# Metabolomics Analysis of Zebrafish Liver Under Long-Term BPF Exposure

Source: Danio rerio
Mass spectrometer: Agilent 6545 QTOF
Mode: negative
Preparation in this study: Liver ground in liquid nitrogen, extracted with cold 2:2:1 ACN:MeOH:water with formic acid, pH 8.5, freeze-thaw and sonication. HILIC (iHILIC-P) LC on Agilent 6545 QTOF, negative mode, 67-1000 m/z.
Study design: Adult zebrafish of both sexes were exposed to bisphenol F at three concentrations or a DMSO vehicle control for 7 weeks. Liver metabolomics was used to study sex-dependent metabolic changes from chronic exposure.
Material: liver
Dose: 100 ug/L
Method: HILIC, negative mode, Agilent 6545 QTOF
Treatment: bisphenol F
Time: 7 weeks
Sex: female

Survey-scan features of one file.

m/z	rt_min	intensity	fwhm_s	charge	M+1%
293.2	0.99	5.0e4	5	1	11
654.3	0.99	8.6e3	5	1	21
355.1	0.99	6.6e3	6	1	16
626.3	0.99	1.6e3	5	-	-
269.2	0.99	7.2e2	8	-	-
236.1	0.99	5.3e2	5	-	-
299.3	0.99	4.4e2	6	-	-
434.3	0.99	4.2e2	8	-	-
515.3	1.01	1.9e5	6	1	20
529.3	1.01	8.6e3	6	1	26
429.4	1.01	6.2e3	6	1	28
697.3	1.01	5.1e3	4	1	31
309.2	1.01	3.2e3	5	1	23
312.3	1.01	2.5e3	6	-	-
283.2	1.01	1.6e3	5	-	-
328.3	1.01	9.5e2	4	-	-
536.5	1.01	8.5e2	4	-	-
248.1	1.01	6.5e2	5	-	-
501.3	1.01	5.6e2	6	-	-
199.2	1.03	9.6e2	9	-	-
776.5	1.03	7.1e2	8	1	54
814.5	1.03	6.6e2	8	1	57
812.5	1.03	4.4e2	6	-	-
762.5	1.04	3.9e4	7	1	34
790.5	1.04	1.9e4	7	1	37
764.5	1.04	1.2e4	7	1	29
788.5	1.04	9.2e3	7	1	39
786.5	1.04	5.6e3	7	1	42
746.5	1.04	1.2e3	7	-	-
760.5	1.04	1.0e3	7	1	50
849.6	1.04	7.0e2	7	-	-
736.5	1.06	4.5e3	7	1	39
239.1	1.06	1.5e3	7	-	-
914.6	1.06	1.4e3	8	1	43
920.6	1.06	1.3e3	7	1	47
940.6	1.06	8.8e2	7	1	47
716.5	1.06	7.1e2	7	-	-
866.6	1.08	4.2e5	7	1	47
892.6	1.08	6.3e4	7	1	40
894.6	1.08	3.6e4	7	1	33
850.6	1.08	2.5e4	7	1	39
890.6	1.08	2.2e4	7	1	44
846.6	1.08	9.3e3	6	1	35
157.1	1.08	8.9e3	7	1	9
842.6	1.08	7.8e3	7	1	36
864.5	1.08	7.6e3	8	1	43
848.6	1.08	3.7e3	7	1	36
876.6	1.08	3.1e3	7	1	48
878.6	1.08	2.6e3	7	1	43
880.6	1.08	2.5e3	8	1	50
912.5	1.08	2.4e3	7	1	45
916.6	1.08	1.8e3	8	1	47
918.6	1.08	1.5e3	8	1	48
874.6	1.08	1.4e3	8	1	57
938.6	1.08	1.2e3	8	1	59
888.5	1.08	9.9e2	8	1	50
838.5	1.08	5.6e2	9	-	-
531.3	1.09	7.9e5	4	-	-
820.6	1.09	1.0e5	7	1	34
818.6	1.09	2.8e4	7	1	37
840.5	1.09	2.4e4	7	1	36
844.6	1.09	1.1e4	6	1	36
804.6	1.09	6.7e3	7	1	33
171.1	1.09	5.8e3	5	1	11
816.5	1.09	2.4e3	7	1	44
794.6	1.09	2.0e3	8	1	36
824.5	1.09	1.8e3	7	1	38
802.6	1.09	1.8e3	7	1	52
826.6	1.09	1.1e3	7	1	32
828.6	1.09	9.9e2	8	1	47
830.6	1.09	8.2e2	7	1	42
834.6	1.09	7.5e2	7	1	43
545.3	1.11	7.6e2	9	1	42
832.6	1.11	5.5e2	6	-	-
143.1	1.12	2.8e3	5	-	-
165.0	1.12	1.6e3	6	-	-
532.3	1.14	2.4e5	8	1	22
115.1	1.14	5.3e2	5	-	-
113.0	1.17	1.7e4	5	-	-
69.0	1.17	2.6e3	5	-	-
220.1	1.17	1.2e3	7	-	-
183.0	1.17	7.9e2	25	-	-
763.6	1.19	2.3e3	8	1	41
114.9	1.19	1.4e3	10	-	-
185.0	1.21	3.5e3	8	-	-
129.1	1.21	9.0e2	7	-	-
115.1	1.21	6.6e2	9	-	-
129.1	1.22	4.2e3	7	-	-
597.3	1.24	2.0e3	5	1	25
617.3	1.24	2.0e3	6	1	29
619.3	1.24	1.4e3	5	-	-
599.3	1.24	1.3e3	5	-	-
237.1	1.24	9.6e2	10	-	-
352.3	1.24	6.9e2	10	-	-
584.4	1.26	4.9e4	5	1	19
628.3	1.26	3.6e4	4	1	25
480.3	1.26	1.4e4	4	1	17
524.3	1.26	1.0e4	5	1	25
568.3	1.26	2.8e3	4	1	30
612.3	1.26	2.2e3	5	-	-
